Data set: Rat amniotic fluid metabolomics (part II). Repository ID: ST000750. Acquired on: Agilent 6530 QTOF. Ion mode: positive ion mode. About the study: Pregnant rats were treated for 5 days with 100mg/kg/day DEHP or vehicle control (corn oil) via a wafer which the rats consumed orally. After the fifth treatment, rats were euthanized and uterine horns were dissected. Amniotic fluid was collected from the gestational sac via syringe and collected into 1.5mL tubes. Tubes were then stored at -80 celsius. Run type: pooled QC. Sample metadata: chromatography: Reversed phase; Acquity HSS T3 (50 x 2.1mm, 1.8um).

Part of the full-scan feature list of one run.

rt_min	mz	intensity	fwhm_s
21.95	509.318	1.9e3	5
21.96	394.332	6.8e3	3
21.96	258.623	3.4e3	4
21.96	551.318	2.7e3	3
21.96	289.141	1.9e3	4
21.96	211.932	1.9e3	19
21.97	260.640	9.9e3	4
21.97	300.633	8.6e3	4
21.97	628.291	6.0e3	4
21.97	478.293	5.9e3	3
21.97	333.623	5.8e3	3
21.97	104.107	5.3e3	7
21.97	299.634	5.3e3	3
21.97	397.237	4.3e3	6
21.97	563.312	4.0e3	3
21.97	634.309	3.6e3	3
21.97	624.282	3.1e3	3
21.97	607.323	2.9e3	4
21.97	293.644	2.6e3	4
21.98	303.647	1.1e4	4
21.98	590.323	8.3e3	3
21.98	343.191	7.4e3	3
21.98	327.249	4.3e3	2
21.98	392.314	3.3e3	3
21.98	258.627	2.9e3	5
21.98	403.246	2.7e3	8
21.98	582.294	2.4e3	2
21.99	531.349	6.1e3	5
21.99	542.791	2.0e3	2
22.00	363.310	9.6e3	5
22.00	524.277	7.8e3	3
22.00	201.132	6.3e3	6
22.00	447.263	5.4e3	6
22.00	195.123	4.9e3	4
22.00	380.332	4.3e3	6
22.00	371.224	9.0e3	6
22.00	548.276	5.5e3	3
22.00	140.961	5.4e3	11
22.00	331.225	3.3e3	3
22.00	143.027	2.5e3	6
22.00	564.244	2.5e3	2
22.00	497.196	2.1e3	4
22.01	158.012	6.9e3	379
22.02	239.150	9.2e3	5
22.02	525.285	2.7e3	6
22.02	193.123	2.0e3	15
22.02	481.266	1.9e3	6
22.03	575.376	2.6e3	3
22.03	395.231	2.5e3	2
22.03	176.953	2.2e3	18
22.03	445.288	2.0e3	5
22.03	310.223	1.9e3	5
22.04	189.620	8.5e3	4
22.04	299.257	6.1e3	6
22.04	169.106	5.4e3	4
22.04	206.632	4.2e3	17
22.04	128.987	4.0e3	9
22.04	139.979	3.1e3	14
22.04	291.229	2.7e3	8
22.04	396.212	2.7e3	7
22.04	378.233	2.5e3	3
22.04	432.323	2.2e3	4
22.04	279.224	2.0e3	3
22.05	335.253	4.9e3	17
22.05	415.300	3.5e3	6
22.05	213.639	3.1e3	19
22.05	382.272	2.1e3	7
22.05	297.241	2.1e3	3
22.05	250.214	2.1e3	3
22.05	186.118	2.0e3	11
22.05	307.231	1.1e4	3
22.05	489.313	3.2e3	7
22.06	375.250	4.3e3	4
22.06	268.169	2.1e3	5
22.07	321.623	5.1e3	3
22.07	459.329	4.9e3	5
22.07	440.772	3.5e3	5
22.07	287.134	3.1e3	4
22.07	428.771	2.8e3	5
22.07	308.621	2.3e3	4
22.07	328.611	2.0e3	5
22.08	604.291	9.6e3	4
22.08	287.633	9.3e3	4
22.08	289.631	6.8e3	4
22.08	333.623	6.7e3	5
22.08	634.308	5.3e3	5
22.08	380.526	5.0e3	3
22.08	429.777	4.9e3	3
22.08	623.369	4.6e3	6
22.08	281.646	3.4e3	4
22.08	320.624	3.3e3	5
22.08	636.251	2.4e3	3
22.08	593.787	2.0e3	2
22.09	560.297	1.1e4	3
22.09	289.179	9.1e3	4
22.09	574.299	9.0e3	4
22.09	441.779	8.7e3	5
22.09	571.299	7.6e3	3
22.09	539.407	7.5e3	4
22.09	293.644	7.4e3	4
22.09	559.297	6.9e3	4
22.09	600.267	6.6e3	3
22.09	810.977	6.5e3	3
22.09	388.525	6.2e3	3
22.09	560.806	5.6e3	3
22.09	562.797	4.6e3	2
22.09	299.137	4.3e3	5
22.09	847.472	3.7e3	3
22.09	570.791	3.6e3	3
22.09	538.833	3.2e3	2
22.09	618.265	3.2e3	5
22.09	243.183	3.0e3	3
22.09	558.794	2.9e3	3
22.09	593.294	2.8e3	3
22.09	290.629	2.7e3	3
22.09	844.457	2.2e3	2
22.09	856.963	2.1e3	2
22.09	576.806	2.1e3	3
22.09	842.950	2.0e3	2
22.09	845.965	2.0e3	2
22.09	389.200	2.0e3	3
22.10	582.293	8.3e3	4
22.10	547.357	7.7e3	5
22.10	556.441	7.5e3	5
22.10	813.960	7.4e3	2
22.10	801.955	5.3e3	3
22.10	837.973	3.6e3	3
22.10	312.632	3.1e3	2
22.10	602.268	3.0e3	4
22.10	586.300	2.4e3	3
22.10	639.258	2.3e3	3
22.10	582.791	2.3e3	2
22.10	587.296	2.3e3	4
22.10	434.773	2.2e3	3
22.10	789.956	2.1e3	3
22.10	311.632	2.1e3	3
22.10	585.294	2.0e3	3
22.10	258.624	7.8e3	4
22.10	504.303	7.6e3	2
22.10	269.247	6.2e3	4
22.10	500.276	6.1e3	3
22.10	600.468	3.3e3	4
22.10	792.930	2.9e3	2
22.10	583.438	2.5e3	4
22.11	549.281	1.0e4	3
22.11	533.270	8.5e3	2
22.11	540.268	6.0e3	3
22.11	62.061	5.3e3	4
22.11	399.357	5.0e3	3
22.11	479.190	4.4e3	3
22.11	235.205	3.7e3	3
22.11	521.768	3.6e3	2
22.11	600.463	3.3e3	5
22.11	432.759	3.1e3	4
22.12	283.262	1.1e4	8
22.12	649.450	7.6e3	4
22.12	487.326	3.2e3	4
22.12	534.292	3.0e3	3
22.12	420.758	2.5e3	4
22.12	527.811	2.1e3	4
22.12	265.250	2.0e3	8
22.13	419.278	7.1e3	5
22.13	421.337	6.6e3	3
22.13	297.150	4.5e3	4
22.13	576.285	4.4e3	3
22.13	586.309	4.3e3	2
22.13	417.780	3.9e3	4
22.13	398.221	3.1e3	8
22.13	515.812	2.4e3	2
22.13	598.264	2.3e3	5
22.13	693.476	2.3e3	4
22.13	529.295	2.3e3	5
22.14	463.304	9.8e3	5
22.14	467.245	8.0e3	3
22.14	333.245	6.9e3	5
22.14	309.625	4.8e3	4
22.14	276.632	4.6e3	3
22.14	275.635	3.8e3	4
22.14	269.642	2.5e3	3
22.14	169.105	2.4e3	6
22.15	325.238	6.8e3	3
22.15	454.294	6.0e3	3
22.15	246.625	4.8e3	3
22.15	340.224	2.6e3	8
22.15	609.340	2.4e3	7
22.15	339.224	1.1e4	6
22.15	374.303	4.8e3	3
22.15	369.247	3.2e3	4
22.15	273.648	3.0e3	4
22.15	300.234	2.6e3	7
22.16	507.330	1.1e4	5
22.16	297.241	1.1e4	5
22.16	350.303	5.3e3	6
22.16	294.176	4.3e3	3
22.16	147.952	3.1e3	12
22.16	366.289	2.2e3	3
22.16	383.251	2.0e3	7
22.17	295.209	2.6e3	4
22.17	348.287	2.1e3	4
22.18	182.984	1.0e4	100
22.18	546.361	4.3e3	4
22.19	551.356	1.1e4	3
22.19	97.970	6.0e3	72
22.19	385.285	3.9e3	3
22.19	156.987	2.6e3	7
22.19	207.133	2.5e3	6
22.20	595.381	9.5e3	4
22.20	331.226	7.4e3	5
22.20	337.253	7.3e3	6
22.20	427.249	2.1e3	3
22.20	181.622	1.9e3	6
22.20	335.254	5.7e3	8
22.20	311.253	5.4e3	6
22.20	144.977	4.5e3	12
22.20	293.208	2.7e3	4
22.20	401.266	2.5e3	9
22.20	147.107	2.0e3	12
22.21	639.408	7.8e3	4
22.21	140.962	6.1e3	6
22.21	213.639	5.0e3	7
22.21	214.918	4.8e3	7
22.21	291.228	2.4e3	7
22.21	140.069	2.2e3	6
22.21	211.933	2.1e3	7
22.21	161.110	2.0e3	7
22.21	92.474	1.9e3	6
22.22	381.242	1.1e4	4
22.22	683.433	7.2e3	4
22.22	382.250	3.4e3	4
22.22	303.229	3.1e3	9
22.22	341.257	3.0e3	4
22.22	146.959	2.4e3	6
22.23	355.228	1.1e4	3
22.23	397.243	2.6e3	6
22.24	592.333	7.3e3	2
22.24	727.460	4.9e3	4
22.24	419.260	2.7e3	5
22.24	305.155	2.5e3	2
22.25	304.650	5.3e3	4
22.25	578.280	5.2e3	5
22.25	417.775	4.3e3	2
22.25	317.611	3.6e3	4
22.25	318.612	3.2e3	4
22.25	416.772	3.0e3	5
22.25	815.512	3.0e3	4
22.25	419.255	2.4e3	5
22.25	269.645	1.1e4	4
22.25	598.266	8.8e3	4
22.25	521.637	8.3e3	3
22.25	599.437	7.5e3	3
22.25	557.289	7.2e3	4
22.25	523.800	6.9e3	3
22.25	796.968	6.7e3	3
22.25	771.963	6.3e3	2
22.25	296.637	6.1e3	3
22.25	591.263	4.4e3	3
22.25	275.135	4.4e3	4
22.25	772.963	4.4e3	3
22.25	588.246	4.3e3	4
22.25	791.959	4.2e3	3
22.25	280.171	4.1e3	4
22.25	773.966	4.0e3	3
22.25	295.645	4.0e3	4
22.25	440.790	3.9e3	5
22.25	602.275	3.8e3	5
22.25	243.183	3.6e3	2
22.25	531.301	3.6e3	2
22.25	441.283	3.4e3	3
22.25	544.785	3.3e3	4
22.25	799.967	3.2e3	3
22.25	534.788	3.1e3	3
22.25	535.792	3.1e3	3
22.25	596.269	2.9e3	4
22.25	278.634	2.7e3	4
22.25	517.812	2.7e3	2
22.25	800.957	2.6e3	2
22.25	478.325	2.5e3	3
22.25	361.850	2.3e3	2
22.25	610.365	2.2e3	3
22.25	825.950	2.0e3	2
22.25	463.286	2.0e3	6
22.25	434.781	2.0e3	4
22.26	296.146	1.0e4	4
22.26	527.303	6.3e3	4
22.26	433.783	5.8e3	5
22.26	522.797	4.8e3	3
22.26	775.985	4.7e3	2
22.26	543.278	4.7e3	3
22.26	741.953	3.7e3	2
22.26	590.236	3.4e3	3
22.26	537.305	3.4e3	3
22.26	539.304	3.0e3	4
22.26	550.289	3.0e3	3
22.26	530.310	2.7e3	4
22.26	571.268	2.6e3	4
22.26	949.618	2.3e3	2
22.26	971.605	2.0e3	2
22.27	476.275	9.0e3	3
22.27	277.210	4.3e3	6
22.27	538.303	2.8e3	4
22.27	270.146	2.7e3	5
22.27	551.329	2.4e3	5
22.28	576.281	9.3e3	5
22.28	281.162	7.2e3	4
22.28	540.318	7.1e3	4
22.28	368.425	5.7e3	8
22.28	406.331	2.9e3	4
22.28	289.643	2.6e3	4
22.28	606.307	2.3e3	4
22.28	485.294	2.1e3	4
22.29	480.311	7.0e3	3
22.29	502.307	2.9e3	3
22.29	288.636	1.9e3	2
22.30	381.243	6.1e3	3
22.30	504.309	5.4e3	4
22.30	384.199	3.0e3	3
22.30	146.959	2.1e3	3
22.30	147.111	2.0e3	6
22.30	184.110	3.2e3	4
22.30	319.241	2.3e3	5
22.31	505.303	8.0e3	4
22.31	299.259	5.9e3	6
22.31	140.961	5.6e3	5
22.31	307.250	5.3e3	2
22.31	365.264	3.4e3	5
22.31	353.252	2.4e3	4
22.32	411.287	5.6e3	3
22.32	336.257	3.5e3	6
22.32	408.339	2.8e3	7
22.32	594.375	2.4e3	3
22.32	369.252	2.2e3	5
22.32	393.297	2.1e3	3
22.32	316.667	2.0e3	4
22.32	399.392	1.9e3	3
22.33	172.971	2.0e3	13
22.33	399.282	2.0e3	4
22.33	447.271	1.9e3	3
22.34	570.355	9.8e3	3
22.34	323.252	8.1e3	6
22.34	592.338	5.4e3	4
22.34	214.917	4.4e3	9
22.34	414.430	3.7e3	3
22.34	259.205	3.5e3	3
22.34	144.065	3.1e3	4
22.35	528.312	1.1e4	3
22.35	283.632	9.9e3	4
22.35	227.144	2.0e3	5
22.35	352.320	1.1e4	4
22.35	329.247	5.3e3	3
22.35	397.377	2.6e3	2
22.35	291.225	2.6e3	7
22.35	195.635	2.2e3	3
22.35	390.279	2.1e3	4
22.36	333.242	8.2e3	12
22.36	367.271	3.3e3	3
22.36	300.641	2.1e3	4
22.36	293.657	2.0e3	8
22.37	564.315	2.3e3	3
22.37	271.632	2.2e3	4
22.37	566.320	2.1e3	3
22.37	556.437	1.9e3	6
22.38	612.325	1.0e4	3
22.38	602.295	9.0e3	3
22.38	553.326	8.9e3	3
22.38	322.631	8.7e3	4
22.38	552.316	8.5e3	3
22.38	560.311	7.1e3	3
22.38	550.312	6.6e3	3
22.38	373.869	6.2e3	3
22.38	446.791	6.1e3	4
22.38	282.652	5.8e3	4
22.38	289.150	5.8e3	3
22.38	562.388	5.0e3	4
22.38	551.313	4.4e3	4
22.38	596.283	3.9e3	3
22.38	578.281	3.8e3	2
22.38	272.666	3.7e3	4
22.38	802.004	3.4e3	2
22.38	288.141	3.3e3	4
22.38	291.640	3.1e3	7
22.38	317.620	3.0e3	2
22.38	330.618	2.7e3	4
22.38	532.325	2.7e3	2
22.38	617.273	2.3e3	3
22.38	543.323	2.3e3	3
22.38	521.318	2.3e3	4
22.38	628.290	2.2e3	3
22.39	520.307	1.1e4	3
22.39	502.292	9.9e3	3
22.39	606.418	6.5e3	3
22.39	453.799	4.4e3	4
22.39	309.632	4.2e3	4
22.39	624.280	2.7e3	3
22.40	649.448	9.9e3	3
22.40	693.475	8.5e3	3
22.40	431.281	2.0e3	3
22.40	737.502	5.2e3	3
22.40	339.243	3.8e3	3
22.40	380.248	3.7e3	6
22.40	139.984	3.4e3	4
